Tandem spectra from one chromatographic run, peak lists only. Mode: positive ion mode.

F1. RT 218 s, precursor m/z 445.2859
mz: 102.0700; 122.0690; 131.0722; 133.0890; 134.0736; 134.0925; 144.0723; 155.0796; 175.0995; 177.1145; 178.1136; 188.1045; 195.0882; 195.1275; 199.1018; 215.1108; 221.1385; 224.1043; 239.1488; 240.1471; 261.1379; 283.1744; 284.1690; 292.1553; 301.1677; 303.1213; 305.1475; 309.1934; 391.1873; 419.2216; 443.2145
Relative intensity: 4; 5; 5; 100; 4; 8; 9; 6; 11; 73; 4; 4; 4; 5; 6; 4; 21; 4; 13; 4; 6; 15; 4; 6; 5; 4; 4; 4; 4; 5; 4

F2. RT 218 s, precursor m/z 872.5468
mz: 113.0666; 131.0748; 133.0452; 133.0873; 134.0914; 142.9464; 157.0867; 157.1357; 159.1278; 161.1168; 175.0972; 176.1032; 177.1142; 178.1228; 179.1301; 219.1277; 221.1320; 265.1679; 281.2057; 283.1659; 309.1907; 312.2038; 327.1862; 353.1999; 406.2486; 424.1318; 475.3099; 566.2641; 576.3012; 855.3694; 855.5180; 872.5499
Relative intensity: 5; 30; 8; 100; 7; 6; 6; 5; 5; 5; 17; 6; 60; 8; 8; 5; 13; 14; 6; 7; 11; 5; 6; 6; 5; 6; 5; 5; 5; 6; 10; 32

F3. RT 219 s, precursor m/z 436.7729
mz: 103.0424; 126.0180; 131.0711; 133.0885; 134.0969; 141.1027; 147.0698; 163.1077; 177.1088; 178.1095; 195.1323; 206.1344; 212.0392; 221.1317; 234.1482; 239.1443; 248.1745; 259.1034; 265.1596; 283.1751; 293.1702; 300.0668; 308.1894; 313.1483; 323.1535; 326.1949; 336.1355; 347.1127; 359.1281; 375.1331; 376.0933; 376.1271; 377.1535; 391.1903; 434.2029; 435.1922
Relative intensity: 42; 11; 7; 100; 7; 8; 6; 7; 44; 8; 7; 9; 8; 7; 7; 26; 8; 7; 9; 20; 8; 7; 6; 9; 7; 7; 6; 7; 7; 6; 6; 6; 8; 11; 11; 17

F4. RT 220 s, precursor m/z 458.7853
mz: 102.0706; 103.0476; 120.0780; 124.0818; 131.0743; 133.0885; 135.0972; 144.0788; 151.0994; 159.0807; 175.0966; 177.0472; 177.1141; 178.1196; 195.1201; 199.1240; 201.1210; 203.1313; 221.1387; 229.1273; 237.1224; 239.1485; 243.1302; 265.1647; 283.1772; 303.1434; 396.1522; 428.2278; 448.1703; 456.2581; 457.2050; 457.2554
Relative intensity: 13; 4; 3; 3; 8; 100; 5; 3; 3; 4; 4; 3; 56; 5; 4; 3; 3; 3; 15; 3; 3; 10; 3; 4; 6; 3; 3; 5; 3; 3; 3; 3

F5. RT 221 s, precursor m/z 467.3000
mz: 133.0879; 177.1136; 221.1380; 227.1179; 240.0880; 241.1008; 255.1129; 256.1142; 257.1130; 266.0805; 268.0858; 283.1071; 283.1731; 284.1106; 390.1078; 408.1225; 409.1294
Relative intensity: 17; 9; 3; 2; 3; 4; 59; 10; 2; 9; 6; 100; 3; 15; 2; 7; 2

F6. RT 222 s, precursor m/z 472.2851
mz: 102.0742; 103.0457; 103.0738; 113.0618; 117.0997; 124.0841; 131.0680; 133.0881; 134.0925; 146.1070; 147.0603; 159.1095; 175.1032; 177.1143; 181.0619; 183.1441; 185.0855; 194.1320; 195.1271; 207.1264; 221.1392; 227.0935; 239.1084; 239.1498; 255.1208; 256.1157; 257.1198; 265.1614; 282.0968; 283.1075; 283.1775; 284.1117; 285.1114; 381.1367; 414.1519; 469.2485
Relative intensity: 8; 16; 5; 5; 5; 9; 9; 100; 8; 3; 4; 4; 5; 39; 7; 5; 4; 3; 4; 4; 9; 3; 5; 8; 6; 14; 4; 5; 4; 12; 11; 12; 8; 4; 4; 4

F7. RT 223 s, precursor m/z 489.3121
mz: 102.0695; 113.0631; 117.0920; 124.0817; 131.0761; 133.0886; 134.0889; 148.0084; 155.1012; 164.0965; 175.1052; 177.1125; 178.1169; 188.1059; 195.1244; 196.1252; 199.1025; 199.1265; 219.1231; 221.1373; 239.1508; 263.1355; 265.1612; 283.1090; 283.1745; 284.1009; 284.1651; 285.1774; 305.0857; 305.1684; 327.2109; 375.2096; 481.2657
Relative intensity: 10; 3; 5; 8; 7; 100; 6; 7; 5; 4; 10; 77; 6; 5; 4; 3; 5; 7; 4; 25; 13; 4; 8; 11; 29; 3; 3; 3; 4; 4; 5; 4; 4

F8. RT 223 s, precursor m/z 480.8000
mz: 99.0551; 102.0721; 103.0425; 117.0906; 124.0867; 126.0280; 133.0879; 134.0924; 156.0968; 159.0849; 161.0911; 175.0846; 177.0667; 177.1131; 178.1181; 193.1039; 195.1226; 202.1086; 203.1205; 208.0633; 209.1289; 213.1630; 221.1399; 227.1555; 241.1597; 267.1137; 269.1210; 283.1781; 285.1252; 287.1674; 316.1297; 319.2408; 337.2517; 382.2939; 386.0865; 462.2612
Relative intensity: 6; 14; 25; 9; 12; 7; 100; 11; 9; 6; 6; 7; 7; 73; 9; 6; 7; 5; 6; 8; 6; 13; 11; 10; 7; 14; 6; 16; 9; 6; 7; 9; 25; 7; 6; 7

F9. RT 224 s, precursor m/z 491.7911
mz: 103.0396; 111.0746; 120.0624; 131.0752; 133.0880; 134.0895; 146.0958; 155.0985; 166.0811; 175.1037; 177.0900; 177.1127; 178.1210; 188.1043; 199.1222; 215.1327; 221.1413; 223.1554; 239.1518; 255.1079; 265.1593; 283.1035; 283.1462; 283.1761; 309.1859; 331.1660; 347.1662; 357.1747; 490.2378
Relative intensity: 7; 6; 5; 5; 100; 8; 6; 5; 6; 5; 17; 80; 15; 12; 7; 5; 36; 6; 16; 23; 5; 23; 5; 20; 5; 6; 7; 5; 6

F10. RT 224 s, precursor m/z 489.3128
mz: 103.0429; 103.0635; 103.0807; 121.0775; 131.0778; 133.0893; 134.0942; 147.0694; 155.1022; 157.0914; 159.0917; 161.1347; 163.0975; 175.1049; 177.1124; 178.1238; 180.0773; 191.0927; 195.1309; 204.1089; 219.1230; 221.1397; 222.1467; 235.1231; 255.1095; 266.0853; 279.1409; 283.0694; 283.1104; 283.1756; 327.1925; 356.1729; 410.2220; 435.1371; 486.2335
Relative intensity: 28; 6; 7; 6; 4; 100; 7; 8; 8; 4; 4; 5; 8; 4; 46; 4; 4; 6; 5; 7; 9; 13; 4; 4; 5; 5; 5; 6; 14; 12; 4; 4; 4; 4; 5

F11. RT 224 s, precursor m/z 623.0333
mz: 125.9957; 247.9332; 287.9464; 289.9438; 291.9355; 329.9558; 331.9523; 333.9482; 351.9604; 353.9564; 373.9638; 391.9701; 393.9694; 395.9652; 413.9779; 415.9698; 455.9864; 457.9809; 475.9923; 477.9904; 478.9811; 540.0055; 541.0098; 558.0181; 559.0199; 623.0329
Relative intensity: 4; 4; 4; 8; 5; 4; 12; 4; 8; 5; 4; 4; 24; 4; 15; 14; 22; 5; 25; 42; 4; 100; 14; 37; 4; 98

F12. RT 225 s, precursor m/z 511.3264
mz: 102.0712; 111.0728; 117.0936; 124.0849; 131.0727; 133.0878; 134.0936; 135.0912; 144.0770; 146.0986; 155.1070; 164.1084; 166.0930; 168.1095; 175.0970; 177.1139; 178.1140; 188.1083; 195.1186; 199.1237; 219.1239; 221.1414; 222.1400; 239.1471; 265.1553; 283.1247; 283.1749; 309.1906; 327.2058; 331.1756; 353.2106; 353.2467; 375.1967; 393.2133; 478.2410
Relative intensity: 12; 3; 3; 7; 8; 100; 4; 4; 5; 7; 4; 4; 5; 2; 6; 80; 10; 3; 3; 4; 2; 26; 2; 11; 3; 3; 19; 3; 4; 4; 2; 2; 3; 2; 3

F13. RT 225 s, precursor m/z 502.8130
mz: 102.0731; 103.0405; 113.0628; 124.0762; 131.0690; 133.0894; 134.0907; 142.0937; 146.0926; 148.0090; 151.0925; 155.0850; 155.1055; 157.0929; 175.0977; 177.1136; 178.1021; 178.1201; 184.0777; 195.1185; 199.1012; 199.1281; 208.1265; 221.1432; 235.1183; 239.1489; 265.1501; 283.1810; 291.1051; 303.1386; 309.0874; 367.2429; 404.2899; 501.2063; 501.2545; 501.2814
Relative intensity: 5; 3; 5; 4; 3; 100; 12; 3; 4; 4; 4; 4; 3; 4; 4; 69; 3; 3; 3; 3; 4; 4; 3; 17; 3; 8; 4; 13; 3; 3; 3; 3; 9; 3; 5; 4

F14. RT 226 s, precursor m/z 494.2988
mz: 102.0659; 103.0436; 113.0448; 116.0528; 117.0947; 131.0712; 133.0408; 133.0875; 134.0885; 148.0082; 177.1121; 178.1169; 184.0746; 195.1262; 208.0638; 214.0376; 219.0936; 221.1359; 225.1247; 226.1488; 237.1433; 239.1408; 240.0701; 255.0924; 256.1239; 283.0446; 283.1014; 283.1809; 284.1194; 299.1284; 302.1019; 303.1359; 394.2632; 408.1025; 460.2648; 492.2419
Relative intensity: 12; 25; 7; 5; 7; 16; 5; 100; 9; 6; 42; 12; 6; 6; 6; 5; 6; 17; 7; 6; 5; 9; 5; 5; 5; 7; 17; 11; 8; 6; 5; 6; 7; 6; 6; 8

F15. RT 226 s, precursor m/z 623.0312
mz: 125.9948; 245.9370; 269.9409; 289.9423; 290.9285; 291.9382; 329.9578; 331.9521; 333.9464; 351.9596; 353.9560; 373.9692; 393.9681; 395.9629; 413.9756; 415.9738; 455.9854; 457.9870; 475.9910; 477.9894; 478.9888; 496.0016; 540.0040; 541.0092; 558.0137; 559.0160; 623.0320
Relative intensity: 6; 4; 4; 6; 4; 4; 5; 14; 5; 8; 4; 4; 27; 4; 15; 15; 23; 8; 25; 42; 5; 4; 96; 10; 34; 5; 100

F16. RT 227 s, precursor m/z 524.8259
mz: 102.0731; 111.0763; 117.0948; 124.0819; 131.0717; 133.0885; 134.0916; 146.0955; 155.1007; 175.0979; 177.1128; 178.1188; 195.1236; 199.1253; 219.1218; 221.1094; 221.1397; 222.1401; 223.1454; 239.1502; 240.1514; 265.1688; 283.1700; 284.1794; 309.1998; 349.1765; 523.2777
Relative intensity: 7; 2; 6; 3; 4; 100; 9; 4; 6; 7; 58; 7; 3; 4; 3; 3; 12; 2; 3; 5; 2; 5; 16; 3; 3; 2; 4

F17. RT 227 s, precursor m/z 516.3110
mz: 102.0720; 103.0432; 126.0230; 133.0887; 147.1171; 159.1169; 177.1147; 187.1482; 199.1493; 208.0654; 209.1336; 211.1473; 213.1642; 225.1637; 227.1428; 227.1772; 229.1632; 239.1721; 241.1611; 241.1959; 243.1734; 248.0959; 274.1053; 295.1064; 295.2446; 314.1445; 319.2401; 320.2469; 337.2534; 338.2551; 352.1519; 355.2516; 462.2645; 463.2701; 464.2667; 480.2836
Relative intensity: 3; 5; 16; 26; 4; 5; 14; 3; 9; 13; 10; 4; 8; 3; 18; 7; 3; 3; 4; 5; 4; 3; 3; 3; 3; 3; 27; 6; 61; 14; 3; 3; 100; 24; 8; 5

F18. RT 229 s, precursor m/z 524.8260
mz: 99.0478; 102.0570; 103.0423; 104.0489; 117.0921; 124.0778; 126.0170; 131.0741; 133.0880; 134.0968; 146.0944; 147.0658; 155.1110; 159.1010; 168.1118; 175.0957; 177.1125; 191.0916; 195.0931; 203.1316; 205.0855; 213.1240; 219.1203; 221.1403; 222.1493; 235.1192; 239.1490; 248.1623; 283.1711; 297.0961; 297.1531; 301.1205; 303.1292; 327.2006; 469.2328; 523.2734
Relative intensity: 4; 4; 47; 5; 4; 4; 4; 9; 100; 4; 5; 7; 4; 7; 4; 9; 57; 8; 4; 4; 4; 4; 5; 11; 4; 7; 6; 4; 11; 5; 4; 4; 7; 4; 4; 5

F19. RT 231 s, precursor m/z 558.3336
mz: 102.0700; 103.0428; 111.0763; 117.0939; 124.0824; 131.0719; 133.0878; 134.0924; 146.0990; 147.0651; 155.0955; 159.1042; 175.0970; 177.1134; 178.1188; 195.1309; 221.1408; 222.1422; 235.1206; 239.1477; 265.1631; 283.1769; 309.1863; 337.2373; 462.2613
Relative intensity: 9; 8; 4; 4; 9; 6; 100; 6; 5; 3; 4; 3; 6; 47; 3; 2; 12; 3; 4; 8; 4; 13; 2; 2; 3

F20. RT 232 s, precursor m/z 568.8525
mz: 102.0703; 111.0772; 113.0631; 117.0931; 124.0831; 131.0717; 133.0880; 134.0929; 144.0794; 146.0980; 155.1046; 159.1046; 164.1002; 166.0929; 175.0967; 177.1143; 178.1186; 188.1040; 199.1302; 219.1272; 221.1376; 239.1479; 265.1649; 283.1752; 327.2028; 353.2217; 567.2952
Relative intensity: 8; 2; 3; 3; 7; 3; 100; 6; 3; 6; 5; 2; 2; 3; 8; 59; 3; 4; 4; 3; 15; 6; 3; 9; 3; 2; 4

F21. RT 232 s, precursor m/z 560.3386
mz: 102.0715; 103.0415; 111.0757; 113.0616; 115.0773; 117.0940; 124.0826; 126.0251; 131.0696; 133.0881; 134.0921; 146.0944; 147.0661; 159.1074; 175.1032; 177.1130; 178.1186; 221.1418; 239.1509; 283.1748
Relative intensity: 12; 10; 5; 3; 3; 6; 10; 3; 7; 100; 6; 4; 4; 3; 3; 44; 6; 12; 6; 6

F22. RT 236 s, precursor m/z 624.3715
mz: 133.0878; 144.0794; 166.0920; 177.1139; 188.1031; 221.1394; 283.1742; 477.9890; 540.0075; 622.0284
Relative intensity: 15; 3; 4; 11; 3; 4; 2; 2; 7; 100

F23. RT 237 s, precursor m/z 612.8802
mz: 102.0698; 103.0423; 117.0930; 131.0698; 133.0883; 148.0039; 155.0949; 159.1099; 163.0969; 175.0985; 177.1146; 178.1147; 199.1274; 207.1191; 221.1432; 235.1184; 239.1488; 283.1773; 337.2565; 462.2625; 463.2748; 480.2876; 487.3090; 540.2363; 540.2775; 558.2413; 558.2880; 559.2900; 570.2461; 576.2999; 577.2981; 588.2461; 594.3064; 595.3131; 611.2706; 611.3038
Relative intensity: 10; 65; 6; 12; 100; 8; 5; 6; 5; 12; 50; 6; 6; 6; 17; 7; 7; 7; 8; 24; 7; 8; 8; 5; 12; 6; 16; 6; 6; 28; 9; 6; 24; 7; 5; 6

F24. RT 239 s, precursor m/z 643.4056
mz: 102.0699; 103.0428; 103.0799; 104.0468; 113.0610; 117.0928; 124.0833; 131.0733; 133.0879; 134.0938; 146.0934; 147.0688; 155.0985; 159.1059; 163.1040; 164.1071; 175.0981; 177.1140; 178.1176; 188.1062; 191.0938; 199.1246; 201.1097; 207.1232; 219.1222; 221.1407; 235.1182; 239.1447; 265.1638; 267.1811; 279.1389; 283.1768; 309.1911; 323.1675; 327.1982; 353.2130
Relative intensity: 6; 38; 3; 4; 4; 5; 6; 13; 100; 5; 3; 9; 3; 3; 4; 3; 12; 73; 9; 4; 8; 7; 3; 6; 5; 22; 8; 4; 7; 3; 3; 14; 3; 3; 4; 4

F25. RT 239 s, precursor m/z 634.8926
mz: 102.0713; 103.0426; 113.0634; 117.0921; 124.0839; 126.0220; 131.0706; 133.0878; 134.0929; 146.0931; 147.0675; 155.1016; 163.0980; 164.1073; 168.1040; 175.0982; 177.1140; 178.1171; 191.0921; 199.1296; 207.1241; 213.1629; 219.1219; 221.1373; 235.1152; 239.1470; 265.1602; 283.1717; 309.1895; 327.2073; 502.3021; 504.3117; 520.3101; 522.2968; 536.2953; 633.3577
Relative intensity: 8; 43; 3; 6; 4; 4; 11; 100; 5; 4; 8; 6; 7; 3; 3; 12; 61; 7; 5; 3; 5; 4; 4; 16; 5; 7; 5; 10; 3; 3; 4; 3; 4; 4; 3; 14

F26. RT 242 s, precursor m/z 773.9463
mz: 126.0236; 319.2420; 337.2507; 338.2516; 462.2654; 463.2690; 464.2697; 480.2757; 481.2810; 482.2776; 498.2870; 499.2915; 500.2811; 516.2978; 517.3016
Relative intensity: 2; 3; 21; 4; 100; 31; 10; 41; 14; 4; 22; 7; 2; 8; 2

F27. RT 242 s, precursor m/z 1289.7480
mz: 462.2669; 463.2841; 480.2676; 481.2786; 482.2733; 498.2941; 499.2804; 500.2953; 502.2935; 516.2993; 517.3018; 518.2845; 520.3112; 521.3181; 522.2972; 538.2981; 539.3368; 540.3052; 552.3001; 554.3158; 556.2025; 556.3285; 557.3326; 558.3495; 574.3401; 575.3308; 596.3302; 1031.5924; 1032.6068; 1033.4928; 1033.6025; 1034.5891; 1089.6454; 1090.6537; 1091.6387; 1287.6747
Relative intensity: 34; 15; 69; 32; 16; 100; 24; 10; 14; 54; 24; 20; 33; 23; 10; 18; 9; 11; 11; 27; 13; 77; 23; 9; 84; 30; 8; 78; 40; 9; 22; 9; 22; 16; 8; 8

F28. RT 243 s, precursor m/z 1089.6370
mz: 236.0604; 253.1942; 321.2558; 462.2653; 463.2699; 480.2765; 498.2898; 502.2967; 503.2997; 504.2995; 520.3079; 521.3104; 522.3094; 538.3175; 539.3220; 540.3230; 556.3283; 557.3312; 558.3296; 574.3398; 575.3415; 576.3446
Relative intensity: 2; 4; 2; 6; 2; 3; 2; 36; 12; 3; 100; 34; 9; 38; 12; 3; 52; 16; 6; 25; 8; 2

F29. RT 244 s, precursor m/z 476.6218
mz: 96.0531; 102.0712; 111.0709; 115.0791; 117.0938; 126.0277; 131.0697; 133.0874; 134.0914; 135.0997; 142.0763; 146.0977; 155.0996; 159.1028; 164.0951; 175.1001; 177.1119; 178.1179; 195.1235; 203.1165; 211.1508; 221.1411; 236.0208; 239.1030; 239.1505; 265.1707; 283.1449; 283.1776; 284.1780; 319.2420; 337.2534; 462.2661
Relative intensity: 3; 7; 4; 6; 9; 3; 6; 100; 6; 2; 2; 3; 3; 7; 2; 3; 47; 4; 2; 4; 2; 7; 2; 2; 17; 3; 2; 9; 3; 3; 8; 4

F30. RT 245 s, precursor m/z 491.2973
mz: 102.0701; 103.0443; 111.0756; 113.0615; 115.0772; 124.0803; 131.0742; 133.0888; 134.0933; 146.1060; 155.1009; 159.1012; 175.0972; 177.1160; 178.1194; 203.1308; 221.1108; 221.1440; 239.1452; 240.1513; 265.1643; 283.1727
Relative intensity: 13; 6; 3; 4; 2; 5; 7; 100; 5; 3; 3; 4; 4; 36; 4; 3; 3; 9; 8; 3; 3; 8

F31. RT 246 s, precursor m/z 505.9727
mz: 102.0718; 111.0764; 113.0657; 115.0794; 117.0953; 124.0826; 131.0755; 132.0368; 133.0879; 134.0916; 135.1015; 146.0957; 155.1041; 159.1062; 177.1162; 178.1141; 203.1273; 219.1271; 221.1369; 222.1403; 239.1499; 266.1642; 283.1729; 327.2018
Relative intensity: 16; 3; 2; 4; 4; 3; 8; 2; 100; 15; 2; 7; 2; 4; 49; 4; 3; 4; 7; 2; 13; 2; 9; 3

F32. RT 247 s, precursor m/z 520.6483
mz: 102.0709; 117.0949; 124.0820; 126.0233; 131.0752; 133.0882; 134.0910; 159.1120; 161.1344; 177.1136; 185.1327; 199.1482; 201.1635; 213.1665; 221.1389; 227.1823; 236.0617; 239.1499; 241.1917; 253.1935; 255.2089; 264.0903; 281.2144; 283.1752; 319.2391; 321.2524; 337.2540; 338.2552; 339.2647; 349.2837; 377.2833; 395.2952; 463.2664; 464.2608; 502.2916; 503.2894
Relative intensity: 19; 4; 8; 14; 5; 100; 6; 6; 5; 40; 4; 5; 5; 7; 9; 5; 12; 9; 5; 20; 5; 5; 5; 6; 5; 14; 6; 6; 4; 6; 7; 5; 5; 10; 12; 5

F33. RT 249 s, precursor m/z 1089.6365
mz: 236.0581; 253.1981; 264.0896; 321.2534; 462.2714; 480.2676; 498.2897; 502.2953; 503.3042; 504.2981; 520.3063; 521.3120; 522.3093; 538.3198; 539.3199; 540.3220; 556.3282; 557.3345; 558.3348; 574.3370; 575.3442; 576.3413
Relative intensity: 2; 3; 3; 2; 6; 3; 2; 33; 11; 4; 100; 33; 9; 42; 14; 5; 56; 17; 5; 26; 9; 3

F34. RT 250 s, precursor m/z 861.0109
mz: 236.0577; 253.1961; 264.0889; 321.2606; 377.2824; 502.2956; 503.3007; 504.2969; 520.3073; 521.3113; 522.3093; 523.3116; 538.3192; 539.3207; 540.3250; 556.3271; 557.3323; 558.3322; 574.3390; 575.3428; 576.3450
Relative intensity: 3; 4; 3; 3; 2; 38; 12; 4; 100; 31; 10; 2; 40; 14; 4; 56; 18; 6; 29; 11; 3

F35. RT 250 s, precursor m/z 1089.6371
mz: 253.1972; 264.0932; 377.2803; 462.2625; 480.2707; 498.2748; 502.2989; 503.3007; 504.2976; 516.2925; 520.3076; 521.3107; 522.3098; 538.3195; 539.3214; 540.3162; 556.3301; 557.3320; 558.3328; 574.3391; 575.3467; 576.3369
Relative intensity: 4; 3; 3; 7; 3; 3; 36; 11; 4; 2; 100; 29; 9; 38; 12; 4; 54; 18; 5; 25; 7; 3

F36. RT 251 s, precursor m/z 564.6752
mz: 102.0705; 103.0440; 111.0799; 113.0627; 115.0798; 117.0939; 124.0825; 131.0728; 133.0890; 134.0921; 146.0980; 155.1011; 159.0988; 175.1004; 177.1145; 178.1167; 203.1238; 221.1365; 239.1465; 283.1714; 284.1748
Relative intensity: 15; 4; 3; 5; 3; 6; 10; 5; 100; 7; 6; 2; 3; 6; 53; 4; 4; 8; 7; 10; 3

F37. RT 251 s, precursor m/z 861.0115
mz: 236.0602; 253.1957; 264.0891; 321.2571; 377.2834; 502.2974; 503.3018; 504.3005; 520.3082; 521.3117; 522.3094; 538.3181; 539.3211; 540.3226; 556.3293; 557.3322; 558.3325; 574.3395; 575.3444; 576.3439
Relative intensity: 3; 5; 3; 2; 2; 39; 13; 4; 100; 32; 10; 41; 14; 4; 56; 19; 6; 31; 10; 4

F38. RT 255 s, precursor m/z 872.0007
mz: 126.0240; 133.0868; 177.1144; 253.1982; 502.2975; 503.2990; 504.2994; 520.3076; 521.3043; 522.3115; 538.3196; 539.3203; 540.3154; 542.2940; 556.3278; 557.3339; 558.3307; 560.3002; 561.3112; 574.3392; 575.3401; 578.3124; 579.3176; 580.3201; 596.1561; 596.3214; 597.3282; 598.3287; 599.3218
Relative intensity: 2; 3; 3; 4; 26; 8; 3; 69; 19; 7; 23; 6; 3; 4; 31; 9; 3; 8; 3; 16; 5; 22; 8; 2; 2; 100; 36; 11; 2

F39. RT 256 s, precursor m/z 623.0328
mz: 125.9945; 269.9366; 287.9464; 289.9433; 290.9279; 291.9379; 329.9585; 331.9527; 333.9476; 351.9605; 353.9555; 373.9649; 393.9697; 395.9668; 413.9752; 415.9716; 455.9875; 457.9849; 475.9948; 477.9896; 478.9873; 540.0047; 541.0095; 558.0181; 559.0215; 623.0324
Relative intensity: 4; 4; 5; 7; 5; 5; 5; 12; 5; 9; 5; 5; 23; 4; 13; 14; 21; 7; 24; 39; 6; 100; 12; 32; 4; 96

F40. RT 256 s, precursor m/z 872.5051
mz: 236.0577; 253.1917; 264.0983; 502.2960; 503.3034; 504.2900; 520.3088; 521.3105; 522.3089; 538.3177; 539.3234; 540.3167; 542.3015; 556.3292; 557.3350; 558.3300; 560.3021; 561.3071; 574.2581; 574.3420; 575.3383; 578.3114; 579.3116; 580.3149; 596.1969; 596.3237; 597.3283; 598.3227; 599.3135
Relative intensity: 2; 4; 2; 26; 9; 2; 65; 22; 6; 28; 9; 4; 2; 30; 13; 5; 9; 4; 2; 15; 7; 21; 7; 3; 4; 100; 40; 9; 2

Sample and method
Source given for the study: animalia
Acquired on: maXis
Preparation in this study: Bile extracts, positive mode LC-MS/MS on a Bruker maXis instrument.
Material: bile
Method: positive mode LC-MS/MS, maXis
Project: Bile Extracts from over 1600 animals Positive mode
